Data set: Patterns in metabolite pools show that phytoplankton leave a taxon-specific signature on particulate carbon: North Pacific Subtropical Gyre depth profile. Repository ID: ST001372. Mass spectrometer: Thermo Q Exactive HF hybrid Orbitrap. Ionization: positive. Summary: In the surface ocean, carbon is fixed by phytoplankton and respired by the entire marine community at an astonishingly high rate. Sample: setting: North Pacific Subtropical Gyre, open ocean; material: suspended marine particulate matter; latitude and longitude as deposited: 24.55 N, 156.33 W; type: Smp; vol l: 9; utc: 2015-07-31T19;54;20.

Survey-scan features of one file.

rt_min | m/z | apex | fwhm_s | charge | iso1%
0.60 | 134.001 | 1.2e6 | 2 | - | -
0.60 | 197.007 | 1.2e6 | 3 | - | -
0.60 | 105.004 | 1.1e6 | 2 | - | -
0.60 | 291.961 | 1.1e6 | 2 | 2 | 45
0.60 | 292.959 | 1.1e6 | 2 | - | -
0.60 | 240.042 | 1.0e6 | 2 | - | -
0.60 | 338.930 | 1.0e6 | 2 | 2 | 49
0.60 | 255.009 | 9.8e5 | 2 | - | -
0.60 | 105.493 | 9.3e5 | 2 | - | -
0.60 | 263.051 | 8.9e5 | 2 | - | -
0.60 | 176.524 | 8.1e5 | 2 | - | -
0.60 | 183.018 | 8.0e5 | 2 | - | -
0.60 | 211.480 | 7.8e5 | 2 | - | -
0.60 | 243.501 | 7.0e5 | 2 | - | -
0.60 | 360.410 | 6.8e5 | 2 | - | -
0.60 | 445.393 | 6.7e5 | 2 | - | -
0.60 | 198.005 | 6.6e5 | 3 | - | -
0.61 | 154.014 | 7.2e7 | 2 | 1 | 2
0.61 | 100.025 | 3.5e7 | 2 | 1 | 2
0.61 | 162.003 | 3.2e7 | 2 | 2 | 10
0.61 | 155.012 | 2.1e7 | 2 | 2 | 9
0.61 | 142.506 | 1.4e7 | 2 | - | -
0.61 | 182.516 | 1.3e7 | 2 | - | -
0.61 | 150.495 | 1.1e7 | 2 | 2 | 12
0.61 | 236.985 | 1.0e7 | 2 | 2 | 35
0.61 | 151.511 | 7.9e6 | 2 | 2 | 25
0.61 | 244.974 | 7.0e6 | 2 | 2 | 27
0.61 | 171.008 | 7.0e6 | 2 | 2 | 11
0.61 | 133.500 | 5.6e6 | 2 | - | -
0.61 | 122.548 | 4.4e6 | 2 | - | -
0.61 | 159.500 | 4.2e6 | 2 | - | -
0.61 | 222.987 | 4.1e6 | 2 | 2 | 39
0.61 | 143.505 | 3.9e6 | 2 | - | -
0.61 | 141.489 | 3.8e6 | 2 | - | -
0.61 | 237.984 | 3.8e6 | 2 | 2 | 30
0.61 | 102.536 | 3.5e6 | 2 | - | -
0.61 | 138.987 | 3.4e6 | 2 | - | -
0.61 | 218.975 | 3.4e6 | 2 | - | -
0.61 | 143.006 | 3.2e6 | 2 | - | -
0.61 | 296.953 | 3.0e6 | 2 | - | -
0.61 | 130.998 | 3.0e6 | 2 | - | -
0.61 | 140.003 | 2.5e6 | 2 | - | -
0.61 | 225.477 | 2.5e6 | 2 | 2 | 34
0.61 | 312.931 | 2.3e6 | 2 | - | -
0.61 | 245.972 | 2.2e6 | 2 | - | -
0.61 | 302.453 | 2.2e6 | 2 | 2 | 50
0.61 | 203.998 | 2.0e6 | 2 | - | -
0.61 | 172.024 | 2.0e6 | 3 | 2 | 25
0.61 | 325.456 | 2.0e6 | 2 | 2 | 49
0.61 | 230.976 | 1.9e6 | 2 | - | -
0.61 | 295.462 | 1.7e6 | 2 | 2 | 39
0.61 | 116.002 | 1.6e6 | 2 | - | -
0.61 | 239.034 | 1.6e6 | 2 | - | -
0.61 | 305.959 | 1.6e6 | 2 | 2 | 57
0.61 | 311.458 | 1.5e6 | 2 | 2 | 41
0.61 | 286.950 | 1.5e6 | 2 | - | -
0.61 | 221.971 | 1.5e6 | 2 | - | -
0.61 | 162.504 | 1.4e6 | 2 | - | -
0.61 | 151.493 | 1.4e6 | 2 | - | -
0.61 | 332.272 | 1.3e6 | 2 | - | -
0.61 | 290.945 | 1.3e6 | 2 | - | -
0.61 | 183.016 | 1.3e6 | 2 | - | -
0.61 | 278.028 | 1.2e6 | 2 | - | -
0.61 | 313.948 | 1.2e6 | 2 | 2 | 43
0.61 | 326.454 | 1.1e6 | 2 | - | -
0.61 | 216.472 | 1.1e6 | 2 | 2 | 44
0.61 | 378.434 | 1.1e6 | 2 | 2 | 58
0.61 | 226.476 | 1.1e6 | 2 | - | -
0.61 | 169.564 | 1.0e6 | 3 | 2 | 38
0.61 | 167.549 | 1.0e6 | 2 | - | -
0.61 | 332.956 | 9.9e5 | 2 | - | -
0.61 | 225.459 | 9.6e5 | 2 | - | -
0.61 | 197.992 | 9.4e5 | 2 | - | -
0.61 | 129.981 | 9.3e5 | 2 | - | -
0.61 | 127.479 | 8.9e5 | 2 | - | -
0.61 | 285.445 | 8.7e5 | 2 | - | -
0.61 | 364.911 | 8.6e5 | 2 | - | -
0.61 | 190.505 | 8.6e5 | 2 | - | -
0.61 | 131.997 | 8.4e5 | 2 | - | -
0.61 | 377.936 | 8.2e5 | 2 | - | -
0.61 | 232.449 | 8.1e5 | 1 | - | -
0.61 | 491.364 | 8.0e5 | 2 | 2 | 77
0.61 | 337.930 | 8.0e5 | 1 | 3 | 89
0.61 | 258.497 | 7.9e5 | 2 | - | -
0.61 | 131.498 | 7.9e5 | 2 | - | -
0.61 | 492.363 | 7.8e5 | 2 | 2 | 86
0.61 | 293.434 | 7.8e5 | 2 | - | -
0.61 | 102.528 | 7.8e5 | 2 | - | -
0.61 | 195.959 | 7.7e5 | 2 | - | -
0.61 | 136.484 | 7.6e5 | 2 | - | -
0.61 | 265.487 | 7.4e5 | 2 | - | -
0.61 | 366.926 | 7.4e5 | 2 | - | -
0.61 | 307.432 | 7.4e5 | 2 | - | -
0.61 | 337.598 | 7.3e5 | 2 | - | -
0.61 | 260.555 | 7.3e5 | 3 | - | -
0.61 | 447.914 | 7.2e5 | 2 | - | -
0.61 | 146.975 | 7.0e5 | 1 | - | -
0.61 | 238.982 | 7.0e5 | 2 | - | -
0.61 | 393.413 | 6.8e5 | 2 | - | -
0.61 | 503.871 | 6.8e5 | 2 | 2 | 87
0.61 | 373.916 | 6.7e5 | 2 | - | -
0.61 | 359.411 | 6.6e5 | 3 | - | -
0.61 | 248.031 | 6.6e5 | 2 | - | -
0.61 | 111.533 | 6.6e5 | 3 | - | -
0.61 | 312.456 | 6.5e5 | 2 | - | -
0.61 | 242.484 | 4.6e6 | 2 | 2 | 28
0.61 | 304.942 | 4.1e6 | 2 | 2 | 39
0.61 | 169.991 | 3.6e6 | 2 | - | -
0.61 | 224.460 | 3.1e6 | 2 | 2 | 22
0.61 | 152.510 | 2.1e6 | 2 | - | -
0.61 | 305.941 | 2.1e6 | 2 | 2 | 41
0.61 | 223.986 | 2.1e6 | 2 | 2 | 28
0.61 | 233.466 | 2.1e6 | 2 | 2 | 32
0.61 | 250.473 | 1.9e6 | 2 | - | -
0.61 | 147.992 | 1.9e6 | 2 | - | -
0.61 | 183.515 | 1.8e6 | 2 | - | -
0.61 | 385.424 | 1.5e6 | 2 | 2 | 63
0.61 | 158.483 | 1.5e6 | 2 | - | -
0.61 | 294.965 | 1.4e6 | 2 | - | -
0.61 | 303.451 | 1.3e6 | 2 | 2 | 29
0.61 | 386.423 | 1.1e6 | 2 | - | -
0.61 | 252.963 | 1.1e6 | 2 | - | -
0.61 | 377.435 | 1.0e6 | 2 | - | -
0.61 | 291.445 | 8.7e5 | 2 | - | -
0.61 | 185.005 | 8.4e5 | 2 | - | -
0.61 | 164.492 | 8.1e5 | 2 | - | -
0.61 | 282.956 | 8.0e5 | 2 | - | -
0.61 | 291.943 | 7.9e5 | 2 | - | -
0.61 | 310.441 | 7.7e5 | 2 | - | -
0.61 | 319.447 | 7.6e5 | 1 | - | -
0.61 | 333.444 | 7.5e5 | 2 | - | -
0.61 | 445.894 | 7.5e5 | 2 | 2 | 87
0.61 | 202.474 | 7.3e5 | 2 | - | -
0.61 | 172.006 | 7.3e5 | 2 | - | -
0.61 | 367.400 | 7.1e5 | 2 | - | -
0.61 | 374.417 | 7.0e5 | 1 | - | -
0.61 | 337.264 | 6.6e5 | 2 | - | -
0.61 | 298.950 | 6.5e5 | 3 | - | -
0.62 | 368.940 | 8.6e5 | 3 | - | -
0.63 | 229.959 | 4.5e6 | 1 | 1 | 10
0.63 | 245.936 | 1.5e6 | 1 | - | -
0.63 | 185.115 | 1.2e6 | 1 | - | -
0.63 | 236.072 | 1.0e6 | 1 | - | -
0.63 | 390.922 | 9.2e5 | 1 | - | -
0.63 | 164.921 | 4.5e6 | 1 | - | -
0.72 | 256.821 | 6.8e6 | 1 | - | -
0.72 | 254.824 | 5.3e6 | 1 | - | -
0.72 | 138.907 | 4.1e6 | 2 | - | -
0.72 | 198.862 | 3.8e6 | 1 | - | -
0.72 | 196.865 | 3.7e6 | 1 | - | -
0.72 | 314.780 | 3.5e6 | 1 | - | -
0.72 | 258.818 | 3.2e6 | 1 | - | -
0.72 | 382.767 | 2.9e6 | 2 | - | -
0.72 | 140.904 | 2.6e6 | 2 | - | -
0.72 | 316.777 | 2.2e6 | 1 | - | -
0.72 | 372.738 | 2.2e6 | 1 | - | -
0.72 | 312.783 | 2.1e6 | 1 | - | -
0.72 | 302.814 | 1.9e6 | 1 | - | -
0.72 | 384.764 | 1.8e6 | 2 | - | -
0.72 | 380.770 | 1.8e6 | 1 | - | -
0.72 | 440.726 | 1.8e6 | 2 | - | -
0.72 | 374.735 | 1.7e6 | 1 | - | -
0.72 | 360.773 | 1.7e6 | 1 | - | -
0.72 | 244.855 | 1.5e6 | 2 | - | -
0.72 | 300.817 | 1.5e6 | 1 | - | -
0.72 | 432.694 | 1.5e6 | 1 | - | -
0.72 | 442.723 | 1.4e6 | 2 | - | -
0.72 | 430.697 | 1.4e6 | 1 | - | -
0.72 | 242.858 | 1.3e6 | 2 | - | -
0.72 | 428.760 | 1.2e6 | 2 | - | -
0.72 | 362.770 | 1.2e6 | 1 | - | -
0.72 | 498.685 | 1.1e6 | 1 | - | -
0.72 | 200.859 | 1.1e6 | 2 | - | -
0.72 | 304.811 | 1.0e6 | 1 | - | -
0.72 | 370.741 | 1.0e6 | 1 | - | -
0.72 | 430.757 | 9.9e5 | 2 | - | -
0.72 | 500.682 | 9.9e5 | 1 | - | -
0.72 | 438.729 | 9.8e5 | 1 | - | -
0.72 | 292.785 | 9.1e5 | 1 | - | -
0.72 | 358.776 | 9.0e5 | 1 | - | -
0.72 | 418.731 | 8.8e5 | 1 | - | -
0.72 | 420.729 | 8.4e5 | 1 | - | -
0.72 | 490.653 | 8.1e5 | 1 | - | -
0.72 | 486.719 | 7.6e5 | 1 | - | -
0.72 | 488.716 | 7.5e5 | 1 | - | -
0.72 | 376.733 | 7.5e5 | 1 | - | -
0.72 | 350.744 | 7.4e5 | 1 | - | -
0.72 | 318.774 | 7.1e5 | 1 | - | -
0.72 | 352.741 | 7.0e5 | 1 | - | -
0.72 | 488.656 | 6.8e5 | 1 | - | -
0.72 | 434.691 | 6.5e5 | 1 | - | -
0.73 | 206.894 | 8.3e6 | 2 | - | -
0.73 | 208.891 | 5.4e6 | 2 | - | -
0.73 | 264.853 | 4.9e6 | 2 | - | -
0.73 | 266.850 | 4.9e6 | 2 | - | -
0.73 | 324.809 | 3.7e6 | 1 | - | -
0.73 | 252.887 | 3.0e6 | 2 | 1 | 11
0.73 | 392.796 | 2.6e6 | 2 | - | -
0.73 | 322.812 | 2.6e6 | 1 | - | -
0.73 | 312.843 | 2.4e6 | 2 | - | -
0.73 | 390.799 | 2.2e6 | 2 | - | -
0.73 | 310.846 | 2.1e6 | 2 | - | -
0.73 | 450.755 | 1.7e6 | 1 | - | -
0.73 | 370.802 | 1.6e6 | 1 | - | -
0.73 | 326.806 | 1.6e6 | 1 | - | -
0.73 | 96.922 | 1.4e6 | 2 | - | -
0.73 | 268.847 | 1.4e6 | 2 | - | -
0.73 | 438.789 | 1.4e6 | 2 | - | -
0.73 | 394.793 | 1.2e6 | 2 | - | -
0.73 | 368.804 | 1.2e6 | 1 | - | -
0.73 | 194.929 | 1.1e6 | 3 | - | -
0.73 | 452.752 | 1.1e6 | 2 | - | -
0.73 | 436.792 | 1.0e6 | 2 | - | -
0.73 | 496.748 | 9.7e5 | 1 | - | -
0.73 | 448.758 | 9.6e5 | 2 | - | -
0.73 | 372.799 | 9.4e5 | 1 | - | -
0.73 | 167.968 | 9.3e5 | 2 | - | -
0.73 | 508.714 | 8.9e5 | 1 | - | -
0.73 | 210.888 | 8.7e5 | 2 | - | -
0.73 | 314.840 | 8.6e5 | 2 | - | -
0.73 | 184.900 | 8.2e5 | 2 | - | -
0.73 | 440.786 | 7.7e5 | 2 | - | -
0.73 | 131.129 | 7.6e5 | 1 | - | -
0.73 | 554.707 | 7.2e5 | 1 | - | -
0.73 | 510.711 | 7.0e5 | 1 | - | -
0.73 | 576.701 | 7.0e5 | 1 | - | -
0.73 | 498.745 | 6.8e5 | 1 | - | -
0.73 | 426.763 | 6.6e5 | 2 | - | -
0.73 | 328.821 | 6.4e5 | 2 | - | -
0.73 | 156.042 | 1.9e7 | 2 | 1 | 5
0.73 | 135.048 | 1.7e7 | 2 | 1 | 5
0.73 | 185.115 | 8.3e6 | 4 | 1 | 7
0.73 | 274.882 | 3.6e6 | 2 | - | -
0.73 | 332.840 | 2.5e6 | 2 | - | -
0.73 | 320.875 | 2.5e6 | 2 | 1 | 12
0.73 | 400.828 | 2.4e6 | 2 | - | -
0.73 | 334.837 | 2.4e6 | 2 | - | -
0.73 | 402.825 | 2.3e6 | 2 | - | -
0.73 | 276.879 | 2.2e6 | 2 | - | -
0.73 | 380.830 | 1.7e6 | 2 | - | -
0.73 | 378.833 | 1.6e6 | 2 | - | -
0.73 | 446.821 | 1.4e6 | 2 | - | -
0.73 | 460.784 | 1.3e6 | 2 | - | -
0.73 | 148.936 | 1.3e6 | 2 | - | -
0.73 | 458.787 | 1.2e6 | 2 | - | -
0.73 | 506.777 | 1.1e6 | 2 | - | -
0.73 | 518.743 | 1.0e6 | 2 | - | -
0.73 | 170.058 | 9.3e5 | 2 | - | -
0.73 | 258.132 | 9.2e5 | 2 | - | -
0.73 | 157.030 | 9.1e5 | 2 | - | -
0.73 | 336.834 | 8.5e5 | 2 | - | -
0.73 | 268.865 | 8.3e5 | 3 | - | -
0.73 | 504.780 | 7.3e5 | 2 | - | -
0.73 | 564.736 | 7.1e5 | 2 | - | -
0.73 | 516.746 | 6.6e5 | 2 | - | -
0.74 | 140.068 | 6.4e7 | 2 | 1 | 6
0.74 | 216.923 | 2.0e7 | 2 | 1 | 2
0.74 | 132.102 | 1.5e7 | 3 | 1 | 6
0.74 | 226.952 | 1.1e7 | 2 | 1 | 2
0.74 | 154.084 | 6.4e6 | 2 | 1 | 6
0.74 | 262.916 | 5.5e6 | 2 | 1 | 10
0.74 | 272.945 | 4.6e6 | 2 | 1 | 9
0.74 | 158.964 | 4.6e6 | 2 | - | -
0.74 | 204.957 | 4.4e6 | 2 | 1 | 11
0.74 | 90.977 | 4.2e6 | 2 | - | -
0.74 | 162.113 | 4.1e6 | 2 | 1 | 6
0.74 | 257.148 | 3.5e6 | 2 | 1 | 9
0.74 | 342.869 | 3.3e6 | 2 | - | -
0.74 | 352.898 | 3.1e6 | 2 | - | -
0.74 | 330.904 | 3.1e6 | 2 | 1 | 10
0.74 | 410.857 | 2.7e6 | 2 | - | -
0.74 | 284.910 | 2.4e6 | 2 | - | -
0.74 | 388.862 | 2.2e6 | 2 | - | -
0.74 | 278.894 | 2.2e6 | 2 | - | -
0.74 | 344.866 | 1.9e6 | 2 | - | -
0.74 | 420.886 | 1.8e6 | 2 | - | -
0.74 | 390.859 | 1.6e6 | 2 | - | -
0.74 | 412.854 | 1.6e6 | 2 | - | -
0.74 | 470.813 | 1.4e6 | 2 | - | -
0.74 | 448.818 | 1.3e6 | 2 | - | -
0.74 | 117.055 | 1.3e6 | 2 | - | -
0.74 | 468.816 | 1.3e6 | 2 | - | -
0.74 | 478.845 | 1.2e6 | 2 | - | -
0.74 | 456.850 | 1.2e6 | 2 | - | -
0.74 | 294.939 | 1.1e6 | 1 | - | -
0.74 | 184.095 | 1.1e6 | 2 | - | -
0.74 | 362.927 | 1.0e6 | 2 | - | -
0.74 | 232.897 | 9.7e5 | 2 | - | -
0.74 | 536.803 | 9.4e5 | 2 | - | -
0.74 | 528.772 | 9.3e5 | 2 | - | -
0.74 | 354.895 | 9.3e5 | 2 | - | -
0.74 | 516.806 | 9.2e5 | 2 | - | -
0.74 | 458.847 | 9.1e5 | 2 | - | -
0.74 | 524.838 | 9.1e5 | 1 | - | -
0.74 | 250.051 | 8.8e5 | 4 | - | -
0.74 | 308.909 | 8.7e5 | 2 | - | -
0.74 | 466.879 | 8.2e5 | 1 | - | -
0.74 | 281.948 | 8.1e5 | 3 | - | -
0.74 | 400.888 | 8.0e5 | 2 | - | -
0.74 | 480.841 | 8.0e5 | 2 | - | -
0.74 | 526.775 | 7.8e5 | 2 | - | -
0.74 | 546.832 | 7.7e5 | 1 | - | -
0.74 | 538.800 | 7.7e5 | 2 | - | -
0.74 | 488.873 | 7.5e5 | 1 | - | -
0.74 | 514.809 | 7.4e5 | 2 | - | -
0.74 | 336.852 | 7.3e5 | 2 | - | -
0.74 | 574.765 | 6.9e5 | 2 | - | -
0.74 | 277.111 | 6.8e5 | 1 | - | -
0.74 | 286.907 | 6.8e5 | 2 | - | -
0.74 | 404.822 | 6.7e5 | 2 | - | -
0.74 | 151.035 | 4.2e7 | 9 | 1 | 5
0.74 | 179.074 | 2.1e7 | 2 | 1 | 7
0.74 | 128.020 | 1.2e7 | 23 | 1 | 3
0.74 | 236.072 | 8.0e6 | 5 | 1 | 10
0.74 | 104.108 | 4.9e6 | 3 | 1 | 5
0.74 | 98.058 | 4.5e6 | 2 | - | -
0.74 | 176.128 | 4.2e6 | 3 | 1 | 9
0.74 | 192.062 | 2.9e6 | 5 | 1 | 8
0.74 | 143.997 | 2.6e6 | 10 | - | -
0.74 | 220.935 | 1.8e6 | 2 | - | -
0.74 | 398.891 | 1.6e6 | 2 | - | -
0.74 | 169.046 | 1.5e6 | 4 | 1 | 14
0.74 | 340.932 | 1.3e6 | 2 | - | -
0.74 | 288.922 | 1.3e6 | 2 | - | -
0.74 | 94.546 | 1.2e6 | 2 | - | -
0.74 | 111.040 | 1.0e6 | 6 | - | -
0.74 | 277.098 | 9.6e5 | 3 | - | -
0.74 | 242.000 | 9.3e5 | 5 | - | -
0.74 | 413.267 | 9.1e5 | 4 | 1 | 30
0.74 | 210.906 | 8.6e5 | 2 | - | -
0.74 | 193.155 | 8.3e5 | 2 | - | -
0.74 | 318.938 | 8.0e5 | 2 | - | -
0.74 | 208.040 | 7.9e5 | 4 | - | -
0.74 | 346.881 | 7.7e5 | 2 | - | -
0.74 | 193.974 | 7.4e5 | 2 | - | -
0.74 | 408.920 | 6.9e5 | 2 | - | -
0.74 | 143.082 | 6.8e5 | 4 | - | -
0.74 | 95.050 | 6.5e5 | 2 | - | -
0.75 | 118.087 | 3.3e7 | 3 | 1 | 5
0.75 | 167.013 | 9.8e6 | 9 | 1 | 5
0.75 | 265.016 | 1.8e6 | 5 | 1 | 20
0.75 | 280.994 | 7.0e5 | 2 | - | -
0.75 | 152.036 | 5.5e6 | 9 | - | -
0.75 | 125.987 | 5.1e6 | 9 | - | -
0.75 | 97.992 | 4.0e6 | 8 | - | -
0.75 | 110.009 | 3.4e6 | 23 | - | -
0.75 | 166.084 | 2.5e6 | 2 | - | -
0.75 | 188.062 | 6.5e5 | 9 | - | -
0.76 | 146.118 | 1.8e7 | 2 | 1 | 7
0.76 | 155.082 | 4.0e6 | 2 | - | -
0.76 | 138.055 | 3.3e6 | 1 | - | -
0.76 | 160.037 | 3.1e6 | 2 | - | -
0.76 | 147.048 | 8.8e5 | 3 | - | -
0.76 | 262.050 | 8.2e5 | 9 | - | -
0.76 | 102.034 | 9.3e6 | 7 | - | -
0.76 | 135.003 | 1.0e6 | 2 | - | -
0.77 | 117.103 | 5.8e6 | 3 | 1 | 4
0.77 | 139.018 | 3.0e6 | 7 | - | -
0.77 | 180.073 | 2.0e6 | 9 | 2 | 13
0.77 | 115.087 | 1.1e6 | 5 | - | -
0.77 | 99.092 | 9.7e5 | 4 | - | -
0.77 | 158.118 | 8.4e5 | 2 | - | -
0.77 | 161.063 | 8.3e5 | 2 | - | -
0.77 | 174.014 | 6.9e5 | 1 | - | -
0.77 | 128.119 | 6.8e5 | 6 | - | -
0.77 | 164.921 | 2.2e6 | 10 | - | -
0.77 | 254.987 | 1.6e6 | 9 | 1 | 24
0.77 | 175.108 | 1.2e6 | 3 | - | -
0.77 | 106.087 | 1.1e6 | 2 | - | -
0.78 | 141.051 | 6.6e6 | 9 | - | -
0.78 | 90.527 | 1.6e6 | 6 | - | -
0.78 | 94.547 | 1.0e6 | 6 | - | -
0.78 | 169.072 | 7.5e5 | 3 | - | -
0.79 | 151.144 | 6.9e7 | 2 | 1 | 6
0.79 | 104.071 | 7.0e5 | 3 | - | -
0.79 | 123.041 | 3.9e7 | 9 | 1 | 13
0.79 | 94.046 | 1.1e7 | 9 | - | -
0.79 | 164.067 | 8.1e6 | 9 | 1 | 13
0.79 | 112.051 | 7.1e6 | 2 | - | -
0.79 | 100.025 | 4.0e6 | 10 | 1 | 12
0.79 | 182.033 | 3.4e6 | 3 | 1 | 6
0.79 | 95.044 | 2.1e6 | 8 | - | -
0.79 | 133.099 | 1.8e6 | 2 | - | -
0.79 | 94.546 | 1.5e6 | 7 | - | -
0.79 | 122.548 | 1.1e6 | 6 | - | -
0.79 | 143.049 | 1.0e6 | 9 | - | -
0.79 | 244.958 | 8.8e5 | 7 | 1 | 25
0.79 | 142.052 | 8.4e5 | 9 | - | -
0.79 | 102.536 | 7.9e5 | 7 | - | -
0.79 | 187.058 | 7.5e5 | 1 | - | -
0.79 | 186.061 | 6.5e5 | 3 | - | -
0.80 | 269.126 | 2.7e6 | 2 | - | -
0.80 | 135.066 | 1.7e6 | 1 | - | -
0.80 | 97.077 | 7.8e5 | 5 | - | -
0.80 | 118.123 | 4.6e6 | 2 | 1 | 5
0.80 | 160.133 | 3.2e6 | 3 | 1 | 7
0.80 | 141.007 | 3.1e6 | 7 | 1 | 4
0.80 | 159.017 | 2.1e6 | 7 | - | -
0.80 | 111.092 | 1.1e6 | 8 | - | -
0.81 | 353.056 | 2.7e6 | 2 | 1 | 11
